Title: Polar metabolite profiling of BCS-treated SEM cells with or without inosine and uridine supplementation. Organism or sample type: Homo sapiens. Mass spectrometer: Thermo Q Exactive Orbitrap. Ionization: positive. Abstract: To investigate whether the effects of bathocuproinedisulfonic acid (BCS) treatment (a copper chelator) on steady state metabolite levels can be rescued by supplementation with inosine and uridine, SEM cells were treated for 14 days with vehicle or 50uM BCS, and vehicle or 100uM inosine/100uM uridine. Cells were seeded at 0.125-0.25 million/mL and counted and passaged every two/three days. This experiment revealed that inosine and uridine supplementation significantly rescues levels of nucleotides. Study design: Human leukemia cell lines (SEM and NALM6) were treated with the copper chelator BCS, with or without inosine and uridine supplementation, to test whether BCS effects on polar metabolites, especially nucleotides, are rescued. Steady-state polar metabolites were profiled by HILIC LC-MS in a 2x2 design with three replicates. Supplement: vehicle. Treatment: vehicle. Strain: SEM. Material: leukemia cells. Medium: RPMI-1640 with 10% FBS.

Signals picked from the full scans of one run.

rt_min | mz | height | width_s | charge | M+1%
9.92 | 123.092 | 7.8e4 | 10 | - | -
9.94 | 363.032 | 2.8e5 | 15 | - | -
9.94 | 489.085 | 2.4e5 | 27 | - | -
9.94 | 205.082 | 2.4e5 | 16 | - | -
9.94 | 318.081 | 1.8e5 | 20 | - | -
9.94 | 140.034 | 1.2e5 | 65 | - | -
9.94 | 245.077 | 1.1e5 | 31 | - | -
9.94 | 349.060 | 9.5e4 | 16 | - | -
9.94 | 165.018 | 9.2e4 | 19 | - | -
9.94 | 149.060 | 9.0e4 | 19 | - | -
9.94 | 230.175 | 9.0e4 | 129 | - | -
9.94 | 273.071 | 7.8e4 | 10 | - | -
9.96 | 321.092 | 7.5e5 | 10 | - | -
9.96 | 277.055 | 4.9e5 | 19 | - | -
9.96 | 279.090 | 1.9e5 | 21 | - | -
9.96 | 448.119 | 1.3e5 | 24 | - | -
9.96 | 408.113 | 1.2e5 | 51 | - | -
9.96 | 313.029 | 1.1e5 | 10 | - | -
9.96 | 452.103 | 1.1e5 | 36 | - | -
9.96 | 451.119 | 1.1e5 | 12 | - | -
9.96 | 195.076 | 1.0e5 | 22 | - | -
9.96 | 383.129 | 1.0e5 | 12 | - | -
9.96 | 341.090 | 8.0e4 | 6 | - | -
9.98 | 184.066 | 5.1e5 | 13 | - | -
9.98 | 274.055 | 2.5e5 | 24 | - | -
9.98 | 119.086 | 2.1e5 | 203 | - | -
9.98 | 196.060 | 1.7e5 | 19 | - | -
9.98 | 438.378 | 1.6e5 | 96 | - | -
9.98 | 482.997 | 1.5e5 | 15 | - | -
9.98 | 708.487 | 1.0e5 | 32 | - | -
9.98 | 308.069 | 9.5e4 | 14 | - | -
9.98 | 458.113 | 8.1e4 | 38 | - | -
9.98 | 150.112 | 7.4e4 | 13 | - | -
10.00 | 259.045 | 9.5e5 | 13 | - | -
10.00 | 213.098 | 8.8e5 | 185 | - | -
10.00 | 200.055 | 6.9e5 | 14 | - | -
10.00 | 348.055 | 6.3e5 | 16 | - | -
10.00 | 182.045 | 6.3e5 | 14 | - | -
10.00 | 227.055 | 4.8e5 | 14 | - | -
10.00 | 252.993 | 4.1e5 | 15 | - | -
